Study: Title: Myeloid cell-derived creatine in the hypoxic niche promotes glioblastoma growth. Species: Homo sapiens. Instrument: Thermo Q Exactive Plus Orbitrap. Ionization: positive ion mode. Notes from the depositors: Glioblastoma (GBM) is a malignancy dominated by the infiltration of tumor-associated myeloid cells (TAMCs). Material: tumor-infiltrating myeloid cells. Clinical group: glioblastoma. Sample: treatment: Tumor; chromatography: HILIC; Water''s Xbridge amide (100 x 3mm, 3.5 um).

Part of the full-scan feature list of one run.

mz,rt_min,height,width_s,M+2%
229.141,8.11,4.9e4,20,-
230.186,8.11,4.7e4,10,-
118.078,8.11,4.0e4,10,-
131.090,8.11,3.1e4,111,-
130.097,8.11,2.9e4,10,-
180.975,8.11,2.4e4,32,-
255.243,8.11,2.1e4,20,-
200.176,8.14,4.1e5,8,-
282.170,8.14,3.6e5,10,-
166.097,8.14,4.8e4,74,-
156.877,8.14,3.6e4,66,-
128.107,8.14,3.1e4,28,-
75.092,8.14,2.7e4,22,-
179.064,8.14,2.6e4,12,-
178.925,8.14,2.1e4,14,-
115.087,8.18,1.0e5,173,-
202.155,8.18,5.0e4,12,-
98.975,8.18,3.9e4,70,-
223.003,8.18,2.5e4,14,-
223.009,8.21,8.5e4,78,-
324.041,8.21,3.7e4,18,-
223.053,8.21,2.7e4,18,-
83.058,8.24,8.1e4,22,-
60.064,8.24,7.1e4,18,-
226.085,8.24,5.9e4,105,-
182.077,8.24,4.2e4,12,-
282.013,8.24,4.0e4,14,-
281.029,8.24,3.6e4,62,-
89.071,8.24,3.5e4,34,-
319.981,8.24,3.4e4,24,-
228.073,8.24,3.4e4,99,-
142.035,8.24,3.3e4,91,-
338.976,8.24,3.0e4,12,-
338.908,8.24,2.4e4,10,-
82.997,8.24,2.2e4,16,-
207.081,8.28,1.3e5,52,-
136.076,8.28,8.1e4,12,-
321.131,8.28,4.3e4,50,-
165.043,8.28,4.2e4,16,-
336.910,8.28,4.2e4,14,-
60.057,8.28,4.1e4,10,-
180.044,8.28,3.4e4,22,-
197.961,8.28,3.2e4,18,-
152.888,8.28,3.1e4,52,-
262.165,8.28,3.1e4,18,-
79.042,8.28,2.3e4,10,-
143.018,8.28,2.1e4,26,-
134.106,8.28,2.1e4,18,-
307.062,8.31,2.3e5,26,-
260.044,8.31,1.2e5,85,-
208.025,8.31,8.6e4,60,-
309.042,8.31,6.9e4,30,-
258.170,8.31,5.2e4,20,-
245.042,8.31,5.1e4,32,-
175.108,8.31,4.1e4,10,-
189.123,8.31,3.7e4,28,-
267.049,8.31,2.1e4,14,-
445.233,8.34,9.2e4,12,-
167.055,8.34,7.2e4,81,-
265.052,8.34,4.9e4,46,-
320.936,8.34,3.6e4,54,-
179.994,8.34,3.4e4,16,-
239.977,8.34,3.4e4,14,-
259.060,8.34,3.2e4,44,-
223.108,8.34,2.9e4,10,-
379.991,8.34,2.7e4,14,-
215.256,8.34,2.6e4,12,-
350.018,8.34,2.1e4,14,-
138.055,8.38,2.3e5,10,-
137.065,8.38,9.3e4,285,-
75.055,8.38,6.9e4,58,-
195.968,8.38,6.4e4,12,-
188.165,8.38,5.1e4,48,-
323.003,8.38,4.4e4,20,-
106.971,8.38,3.9e4,32,-
200.164,8.38,3.4e4,10,-
208.075,8.41,4.1e5,97,-
227.069,8.41,3.4e5,50,-
247.004,8.41,1.8e5,56,-
234.917,8.41,6.8e4,34,-
348.038,8.41,5.0e4,20,-
134.117,8.41,4.8e4,78,-
137.944,8.41,4.2e4,48,-
342.034,8.41,3.1e4,24,-
110.060,8.41,2.7e4,98,-
159.113,8.44,2.7e5,133,-
218.034,8.44,7.8e4,24,-
432.238,8.44,6.8e4,24,-
147.113,8.44,6.3e4,48,-
227.076,8.44,5.7e4,16,-
213.123,8.44,5.0e4,90,-
171.113,8.44,4.0e4,32,-
146.118,8.44,2.5e4,84,-
124.024,8.47,2.4e5,14,-
327.971,8.47,8.8e4,12,-
85.028,8.47,8.0e4,10,-
139.018,8.47,5.8e4,38,-
210.134,8.47,4.4e4,26,-
254.160,8.47,3.6e4,14,-
115.063,8.47,3.5e4,48,-
204.133,8.51,4.1e5,10,-
204.131,8.51,2.7e5,8,-
348.930,8.51,1.5e5,10,-
205.121,8.51,1.5e5,10,-
259.892,8.51,1.1e5,14,-
187.126,8.51,8.6e4,173,-
165.975,8.51,7.8e4,10,-
243.918,8.51,7.0e4,14,-
204.156,8.51,6.1e4,10,-
102.091,8.51,5.8e4,32,-
103.087,8.51,5.5e4,153,-
167.081,8.51,5.0e4,16,-
127.123,8.51,3.6e4,38,-
144.047,8.51,3.5e4,16,-
153.066,8.51,3.3e4,72,-
75.063,8.51,2.5e4,30,-
230.044,8.54,3.6e5,12,-
229.155,8.54,3.1e5,28,-
189.030,8.54,2.4e5,10,-
127.021,8.54,2.0e5,8,-
169.986,8.54,2.0e5,14,-
246.022,8.54,1.5e5,12,-
310.974,8.54,1.4e5,10,-
185.059,8.54,1.1e5,44,-
249.039,8.54,1.1e5,8,-
414.007,8.54,9.9e4,8,-
314.032,8.54,9.5e4,10,-
271.021,8.54,7.8e4,10,-
203.932,8.54,6.8e4,8,-
295.000,8.54,5.9e4,10,-
225.089,8.54,5.6e4,30,-
134.081,8.54,5.5e4,48,-
364.904,8.54,5.5e4,8,-
232.041,8.54,5.4e4,8,-
181.097,8.54,5.3e4,26,-
246.231,8.54,4.0e4,26,-
151.087,8.54,3.7e4,26,-
183.024,8.54,3.3e4,22,-
257.234,8.57,4.4e5,46,-
104.071,8.57,3.5e5,30,-
203.223,8.57,3.2e5,30,-
145.044,8.57,1.3e5,10,-
211.012,8.57,1.0e5,14,-
188.184,8.57,8.7e4,18,-
127.019,8.57,7.6e4,10,-
330.070,8.57,6.9e4,10,-
273.019,8.57,6.5e4,10,-
187.958,8.57,6.1e4,10,-
215.223,8.57,5.1e4,36,-
209.078,8.57,4.0e4,30,-
128.107,8.57,4.0e4,24,-
120.102,8.57,3.7e4,14,-
437.043,8.57,3.7e4,66,-
145.133,8.57,2.8e4,48,-
297.159,8.61,4.3e5,8,-
261.088,8.61,4.0e5,8,-
158.165,8.61,2.9e5,72,-
189.173,8.61,1.2e5,38,-
186.112,8.61,1.1e5,18,-
281.054,8.61,9.7e4,10,-
322.081,8.61,4.9e4,10,-
160.181,8.61,3.7e4,14,-
220.941,8.61,3.6e4,34,-
164.092,8.61,3.4e4,34,-
244.191,8.61,2.8e4,62,-
230.248,8.61,2.5e4,24,-
265.077,8.64,3.2e5,12,-
288.247,8.64,9.1e4,38,-
188.167,8.64,8.7e4,24,-
303.033,8.64,8.5e4,8,-
169.133,8.64,7.8e4,145,-
287.059,8.64,6.5e4,10,-
205.068,8.64,6.3e4,10,-
263.979,8.64,3.6e4,22,-
125.025,8.64,2.8e4,42,-
103.123,8.64,2.8e4,60,-
90.111,8.64,2.3e4,24,-
192.159,8.67,5.4e4,129,-
156.102,8.67,3.7e4,12,-
174.124,8.67,3.5e4,8,-
131.090,8.67,2.8e4,44,-
347.334,8.67,2.8e4,18,-
70.065,8.71,3.4e5,147,-
157.097,8.71,1.7e5,153,-
300.201,8.71,1.1e5,153,-
239.088,8.71,5.2e4,12,-
230.810,8.71,4.7e4,16,-
318.300,8.71,3.3e4,12,-
172.851,8.71,2.8e4,42,-
123.971,8.71,2.5e4,46,-
128.082,8.71,2.4e4,10,-
255.065,8.71,2.4e4,8,-
262.201,8.74,1.4e5,66,-
230.186,8.74,1.3e5,22,-
288.030,8.74,3.3e4,36,-
227.076,8.74,3.3e4,28,-
139.123,8.74,2.9e4,28,-
123.941,8.74,2.5e4,38,-
117.068,8.74,2.4e4,14,-
226.048,8.74,2.3e4,46,-
